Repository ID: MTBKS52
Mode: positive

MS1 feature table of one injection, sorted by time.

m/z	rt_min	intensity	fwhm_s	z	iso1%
509.265	13.50	1.9e1	3	-	-
178.986	13.50	1.3e1	5	-	-
491.241	13.51	2.5e1	5	-	-
156.992	13.51	1.3e1	8	-	-
715.131	13.52	8.5e0	6	-	-
113.971	13.53	2.8e1	3	-	-
154.971	13.53	2.4e1	7	-	-
100.016	13.53	1.6e1	17	-	-
473.243	13.54	2.3e1	9	-	-
141.001	13.55	3.3e1	4	-	-
223.984	13.55	2.8e1	5	-	-
128.958	13.55	1.2e1	9	-	-
102.136	13.55	6.1e0	4	-	-
491.248	13.56	2.9e1	4	-	-
270.590	13.56	9.1e0	9	-	-
112.963	13.57	8.1e0	3	-	-
111.527	13.58	4.7e1	5	-	-
141.986	13.58	3.9e1	7	-	-
337.260	13.58	3.3e1	3	-	-
483.246	13.58	2.1e1	3	-	-
313.891	13.58	1.9e1	5	-	-
241.883	13.58	1.6e1	3	-	-
195.988	13.58	9.1e0	4	-	-
291.888	13.58	7.1e0	4	-	-
509.268	13.59	2.0e1	6	-	-
130.968	13.59	1.0e1	4	-	-
284.904	13.60	1.4e1	4	-	-
113.520	13.60	7.1e0	4	-	-
243.880	13.61	3.0e1	13	-	-
141.959	13.61	2.7e1	7	-	-
274.870	13.61	9.1e0	6	-	-
539.155	13.61	3.3e1	8	-	-
491.256	13.61	2.7e1	3	-	-
302.977	13.61	1.8e1	6	-	-
537.166	13.61	1.8e1	3	-	-
505.225	13.62	4.4e1	12	-	-
158.964	13.62	2.5e1	8	-	-
113.969	13.64	2.6e1	5	-	-
114.015	13.64	7.1e0	9	-	-
124.961	13.64	6.5e0	5	-	-
140.995	13.65	4.3e1	3	-	-
112.522	13.65	4.1e1	52	-	-
130.974	13.66	9.1e0	4	-	-
138.980	13.67	1.2e1	3	-	-
195.996	13.67	8.1e0	4	-	-
270.086	13.67	1.8e1	4	-	-
539.166	13.68	2.9e1	3	-	-
145.957	13.68	2.5e1	14	-	-
483.251	13.68	1.5e1	4	-	-
128.954	13.68	1.2e1	3	-	-
141.987	13.70	3.9e1	5	-	-
101.017	13.70	1.1e1	7	-	-
243.884	13.71	3.2e1	6	-	-
142.993	13.72	1.8e1	11	-	-
270.090	13.72	7.1e0	6	-	-
480.419	13.72	6.1e0	5	-	-
186.980	13.73	4.3e1	15	-	-
284.903	13.74	2.0e1	8	-	-
552.514	13.74	8.7e0	3	-	-
465.236	13.75	2.8e1	2	-	-
144.983	13.75	1.1e1	4	-	-
338.265	13.75	9.1e0	5	-	-
243.878	13.76	4.2e1	6	-	-
244.885	13.76	7.1e0	7	-	-
114.020	13.76	7.1e0	4	-	-
138.973	13.77	9.6e0	5	-	-
130.972	13.77	8.0e0	3	-	-
101.075	13.78	2.3e1	13	-	-
223.984	13.78	3.0e1	9	-	-
483.242	13.78	7.6e0	3	-	-
195.995	13.78	6.1e0	4	-	-
158.969	13.79	2.5e1	3	-	-
243.881	13.80	3.2e1	4	-	-
178.992	13.80	1.2e1	4	-	-
102.012	13.80	6.1e0	4	-	-
256.912	13.82	1.4e1	4	-	-
273.165	13.82	6.1e0	5	-	-
285.897	13.83	6.1e0	6	-	-
524.347	13.83	1.9e1	5	-	-
636.626	13.83	6.1e0	3	-	-
141.958	13.84	3.2e1	11	-	-
158.963	13.84	2.1e1	4	-	-
464.393	13.84	7.1e0	4	-	-
142.996	13.85	1.8e1	5	-	-
137.965	13.86	1.6e1	5	-	-
178.986	13.86	9.1e0	3	-	-
158.004	13.86	8.1e0	3	-	-
113.969	13.88	2.4e1	8	-	-
185.979	13.88	1.4e1	4	-	-
927.190	13.88	1.0e1	6	-	-
574.496	13.88	8.1e0	6	-	-
100.963	13.88	7.1e0	6	-	-
141.989	13.89	3.8e1	9	-	-
112.982	13.89	6.1e0	4	-	-
154.971	13.89	1.5e1	5	-	-
496.460	13.89	6.1e0	4	-	-
243.877	13.90	2.9e1	6	-	-
158.969	13.90	1.7e1	6	-	-
101.017	13.90	1.1e1	3	-	-
562.496	13.90	1.0e1	5	-	-
108.968	13.90	8.1e0	4	-	-
128.950	13.91	9.8e0	3	-	-
550.481	13.91	9.1e0	4	-	-
182.963	13.92	4.5e1	15	-	-
582.571	13.92	6.1e0	5	-	-
337.265	13.94	1.2e1	3	-	-
101.968	13.94	7.1e0	8	-	-
354.927	13.94	1.1e1	4	-	-
109.528	13.95	7.1e0	6	-	-
552.516	13.96	7.1e0	5	-	-
101.077	13.97	2.0e1	8	-	-
224.980	13.97	9.1e0	4	-	-
639.141	13.99	9.1e0	6	-	-
243.881	14.00	3.9e1	6	-	-
117.967	14.00	1.1e1	11	-	-
144.985	14.00	1.6e1	10	-	-
188.979	14.00	9.1e0	3	-	-
538.503	14.00	6.1e0	7	-	-
153.959	14.01	1.1e1	8	-	-
256.913	14.01	1.1e1	4	-	-
128.956	14.01	1.0e1	6	-	-
158.004	14.01	7.1e0	5	-	-
182.967	14.02	4.8e1	8	-	-
101.514	14.02	1.4e1	3	-	-
167.988	14.02	8.1e0	4	-	-
109.525	14.03	7.1e0	7	-	-
526.396	14.03	6.1e0	4	-	-
140.999	14.04	4.6e1	25	-	-
355.273	14.04	1.0e1	4	-	-
178.993	14.04	9.1e0	6	-	-
594.537	14.04	8.1e0	4	-	-
114.016	14.05	1.1e1	8	-	-
141.961	14.05	2.7e1	8	-	-
337.259	14.05	1.8e1	7	-	-
101.014	14.05	1.1e1	6	-	-
526.396	14.05	6.1e0	4	-	-
223.984	14.06	3.0e1	14	-	-
100.961	14.06	1.3e1	2	-	-
145.953	14.07	2.8e1	5	-	-
165.985	14.07	1.6e1	5	-	-
186.978	14.08	4.0e1	4	-	-
443.312	14.08	1.3e1	11	-	-
154.970	14.09	1.6e1	7	-	-
580.558	14.09	8.1e0	4	-	-
145.957	14.10	2.9e1	12	-	-
715.141	14.10	9.1e0	6	-	-
109.522	14.11	7.1e0	7	-	-
182.962	14.11	4.2e1	4	-	-
578.538	14.11	8.1e0	4	-	-
178.988	14.11	8.1e0	3	-	-
335.140	14.12	4.6e1	3	-	-
243.882	14.13	4.4e1	10	-	-
245.872	14.13	1.9e1	4	-	-
337.128	14.13	1.3e1	4	-	-
101.514	14.13	1.0e1	5	-	-
552.523	14.13	1.0e1	4	-	-
287.888	14.13	8.5e0	4	-	-
224.985	14.13	8.4e0	2	-	-
480.444	14.13	6.1e0	5	-	-
158.965	14.14	2.0e1	7	-	-
117.965	14.14	1.0e1	9	-	-
113.970	14.15	2.4e1	9	-	-
113.521	14.15	5.8e0	5	-	-
165.989	14.16	2.9e1	5	-	-
336.138	14.16	9.1e0	3	-	-
115.969	14.16	3.4e1	6	-	-
101.969	14.16	8.3e0	4	-	-
399.298	14.19	9.1e0	4	-	-
385.179	14.20	1.7e1	5	-	-
712.420	14.21	2.9e1	4	-	-
497.283	14.22	2.9e1	4	-	-
927.173	14.22	6.1e0	4	-	-
549.380	14.22	4.7e1	6	-	-
114.018	14.22	8.1e0	6	-	-
594.548	14.23	1.4e1	3	-	-
158.005	14.23	9.1e0	4	-	-
414.369	14.23	7.4e0	7	-	-
464.385	14.23	6.1e0	6	-	-
506.212	14.24	1.1e1	2	-	-
693.419	14.24	9.1e0	6	-	-
765.337	14.24	6.6e0	4	-	-
384.675	14.25	1.4e1	5	-	-
620.569	14.25	1.3e1	5	-	-
813.324	14.25	1.2e1	5	-	-
314.904	14.25	6.1e0	4	-	-
711.418	14.26	4.9e1	8	-	-
271.075	14.26	2.3e1	5	-	-
385.170	14.26	2.0e1	5	-	-
147.948	14.26	6.1e0	4	-	-
560.471	14.27	1.1e1	5	-	-
610.579	14.27	7.1e0	3	-	-
263.229	14.27	2.3e1	2	-	-
156.992	14.27	1.2e1	6	-	-
245.217	14.27	1.0e1	5	-	-
494.443	14.27	1.0e1	7	-	-
243.878	14.28	4.6e1	8	-	-
600.376	14.28	1.9e1	7	-	-
399.279	14.28	1.3e1	5	-	-
290.605	14.28	1.3e1	4	-	-
244.877	14.28	1.0e1	5	-	-
606.562	14.28	8.1e0	6	-	-
102.132	14.28	8.1e0	3	-	-
533.459	14.29	8.1e0	7	-	-
186.979	14.30	4.0e1	5	-	-
110.023	14.30	3.1e1	32	-	-
506.235	14.30	1.6e1	4	-	-
608.572	14.30	1.2e1	4	-	-
478.415	14.30	9.7e0	4	-	-
337.266	14.31	2.2e1	7	-	-
570.413	14.31	9.1e0	3	-	-
512.503	14.31	8.6e0	7	-	-
117.961	14.31	7.8e0	4	-	-
634.382	14.32	2.0e1	5	-	-
137.965	14.32	1.0e1	8	-	-
619.385	14.32	7.1e0	5	-	-
591.517	14.32	7.1e0	3	-	-
576.519	14.33	7.9e0	4	-	-
115.969	14.33	3.2e1	7	-	-
616.549	14.33	1.0e1	4	-	-
452.399	14.34	1.6e1	7	-	-
443.316	14.34	1.5e1	9	-	-
312.245	14.34	1.0e1	5	-	-
354.921	14.34	8.1e0	5	-	-
421.322	14.34	6.1e0	5	-	-
163.993	14.34	6.1e0	5	-	-
564.508	14.35	1.3e1	4	-	-
101.513	14.35	1.2e1	3	-	-
128.958	14.35	9.1e0	4	-	-
284.906	14.36	2.0e1	3	-	-
492.436	14.36	1.3e1	8	-	-
467.241	14.36	1.2e1	4	-	-
632.579	14.36	1.1e1	5	-	-
538.132	14.36	6.1e0	3	-	-
182.964	14.37	4.9e1	10	-	-
113.019	14.37	3.4e1	10	-	-
145.959	14.37	2.8e1	6	-	-
241.881	14.37	2.4e1	5	-	-
537.153	14.37	1.8e1	5	-	-
606.542	14.37	1.2e1	3	-	-
927.195	14.37	1.0e1	4	-	-
182.197	14.38	7.1e0	4	-	-
552.514	14.38	1.3e1	4	-	-
270.594	14.38	1.2e1	4	-	-
604.531	14.38	8.1e0	4	-	-
313.892	14.39	1.7e1	6	-	-
144.985	14.39	1.6e1	5	-	-
541.156	14.40	3.1e1	5	-	-
113.972	14.40	2.1e1	5	-	-
138.978	14.40	1.8e1	4	-	-
274.873	14.40	9.1e0	5	-	-
291.589	14.40	9.1e0	5	-	-
112.963	14.40	6.1e0	3	-	-
113.022	14.41	2.9e1	4	-	-
619.538	14.41	6.1e0	6	-	-
141.988	14.42	3.9e1	3	-	-
241.883	14.42	2.6e1	3	-	-
271.089	14.42	2.1e1	8	-	-
125.977	14.42	7.1e0	8	-	-
112.521	14.43	3.8e1	20	-	-
467.253	14.43	1.5e1	4	-	-
114.020	14.43	9.1e0	7	-	-
295.888	14.43	6.1e0	2	-	-
100.015	14.44	2.2e1	6	-	-
113.967	14.44	2.1e1	6	-	-
543.161	14.44	9.1e0	4	-	-
109.524	14.44	8.1e0	6	-	-
506.437	14.45	1.8e1	5	-	-
165.993	14.46	1.6e1	6	-	-
100.964	14.46	8.1e0	4	-	-
633.579	14.46	7.1e0	4	-	-
110.523	14.46	7.1e0	5	-	-
545.341	14.46	7.1e0	5	-	-
535.465	14.46	6.1e0	5	-	-
245.877	14.47	2.7e1	7	-	-
540.156	14.47	1.9e1	3	-	-
124.965	14.47	7.1e0	3	-	-
490.400	14.48	1.1e1	4	-	-
648.609	14.48	9.1e0	7	-	-
452.401	14.48	8.7e0	5	-	-
512.491	14.48	7.2e0	4	-	-
112.979	14.48	6.5e0	4	-	-
182.968	14.49	4.2e1	6	-	-
314.897	14.49	9.1e0	4	-	-
628.406	14.49	7.1e0	3	-	-
582.557	14.49	1.3e1	6	-	-
622.595	14.49	1.3e1	5	-	-
564.496	14.49	1.2e1	3	-	-
464.412	14.49	1.1e1	3	-	-
101.967	14.49	6.1e0	7	-	-
241.878	14.50	2.4e1	5	-	-
552.508	14.50	1.5e1	6	-	-
507.437	14.50	1.1e1	5	-	-
522.481	14.50	1.0e1	4	-	-
561.485	14.50	8.1e0	5	-	-
146.982	14.50	7.2e0	5	-	-
145.958	14.51	3.2e1	9	-	-
271.084	14.51	3.1e1	11	-	-
595.559	14.51	8.5e0	5	-	-
516.437	14.51	6.8e0	5	-	-
178.989	14.51	6.1e0	4	-	-
147.943	14.51	6.1e0	6	-	-
965.477	14.53	1.2e1	7	-	-
564.519	14.54	1.5e1	9	-	-
270.598	14.54	1.5e1	8	-	-
156.990	14.54	1.4e1	3	-	-
534.473	14.54	1.3e1	3	-	-
524.492	14.54	1.3e1	4	-	-
137.971	14.54	1.2e1	4	-	-
658.580	14.54	8.1e0	4	-	-
483.243	14.55	2.3e1	6	-	-
290.600	14.55	1.8e1	10	-	-
648.598	14.55	9.5e0	6	-	-
101.016	14.55	8.7e0	12	-	-
114.018	14.55	8.1e0	4	-	-
312.254	14.55	1.8e1	11	-	-
113.972	14.55	1.8e1	4	-	-
492.416	14.55	1.6e1	7	-	-
685.082	14.55	1.3e1	4	-	-
149.027	14.55	6.1e0	3	-	-
182.963	14.56	4.7e1	10	-	-
592.535	14.56	1.4e1	5	-	-
577.501	14.56	6.1e0	6	-	-
158.961	14.57	2.0e1	6	-	-
576.517	14.57	1.4e1	5	-	-
100.015	14.58	1.9e1	5	-	-
562.505	14.58	1.9e1	5	-	-
534.458	14.58	1.6e1	4	-	-
927.153	14.58	1.0e1	10	-	-
646.578	14.58	9.1e0	4	-	-
182.193	14.59	1.0e1	3	-	-
506.233	14.60	3.4e1	7	-	-
481.437	14.60	9.1e0	3	-	-
509.478	14.60	6.4e0	8	-	-
223.988	14.60	3.8e1	22	-	-
622.585	14.60	1.5e1	3	-	-
560.485	14.60	1.1e1	4	-	-
257.255	14.61	1.2e1	4	-	-
538.159	14.61	9.1e0	4	-	-
130.975	14.61	7.1e0	4	-	-
245.880	14.62	1.8e1	3	-	-
269.090	14.62	1.6e1	10	-	-
290.604	14.63	2.4e1	9	-	-
115.971	14.63	2.2e1	13	-	-
687.084	14.63	1.6e1	4	-	-
620.556	14.63	1.6e1	5	-	-
590.538	14.63	1.2e1	5	-	-
551.499	14.63	9.1e0	4	-	-
241.878	14.64	2.3e1	5	-	-
522.478	14.64	1.7e1	6	-	-
538.495	14.64	1.3e1	10	-	-
516.423	14.64	1.0e1	5	-	-
644.578	14.64	9.1e0	4	-	-
449.233	14.65	2.2e1	4	-	-
548.477	14.65	1.4e1	5	-	-
616.546	14.65	1.2e1	3	-	-
302.974	14.65	1.7e1	7	-	-
576.512	14.65	1.6e1	7	-	-
494.427	14.65	1.4e1	5	-	-
518.447	14.65	1.4e1	4	-	-
291.599	14.65	1.2e1	7	-	-
507.438	14.65	9.1e0	3	-	-
101.969	14.65	7.1e0	3	-	-
314.266	14.66	1.8e1	6	-	-
568.530	14.66	1.8e1	5	-	-
592.551	14.66	1.7e1	4	-	-
478.429	14.66	1.1e1	3	-	-
145.960	14.67	2.4e1	6	-	-
467.239	14.67	2.0e1	7	-	-
304.976	14.67	9.1e0	3	-	-
682.100	14.67	7.1e0	6	-	-
541.163	14.68	4.9e1	13	-	-
467.251	14.68	2.4e1	12	-	-
540.171	14.68	2.1e1	4	-	-
485.262	14.68	1.5e1	3	-	-
622.579	14.68	1.1e1	4	-	-
293.886	14.68	6.1e0	4	-	-
578.519	14.69	2.0e1	6	-	-
526.505	14.69	1.1e1	4	-	-
241.885	14.70	3.2e1	4	-	-
271.091	14.70	2.1e1	6	-	-
468.428	14.70	1.7e1	5	-	-
608.583	14.70	1.4e1	5	-	-
244.881	14.70	1.2e1	4	-	-
101.011	14.70	1.0e1	6	-	-
623.611	14.70	8.1e0	3	-	-
507.240	14.71	4.0e1	4	-	-
144.985	14.71	1.7e1	8	-	-
100.963	14.71	8.1e0	6	-	-
528.509	14.71	7.4e0	5	-	-
483.241	14.71	2.5e1	4	-	-
566.532	14.71	2.1e1	10	-	-
313.899	14.71	2.0e1	6	-	-
610.596	14.71	1.5e1	4	-	-
125.972	14.71	6.1e0	5	-	-
142.993	14.72	2.5e1	16	-	-
245.881	14.72	2.4e1	4	-	-
302.974	14.72	2.1e1	6	-	-
483.250	14.72	1.9e1	5	-	-
480.439	14.72	1.8e1	3	-	-
575.496	14.72	6.1e0	5	-	-
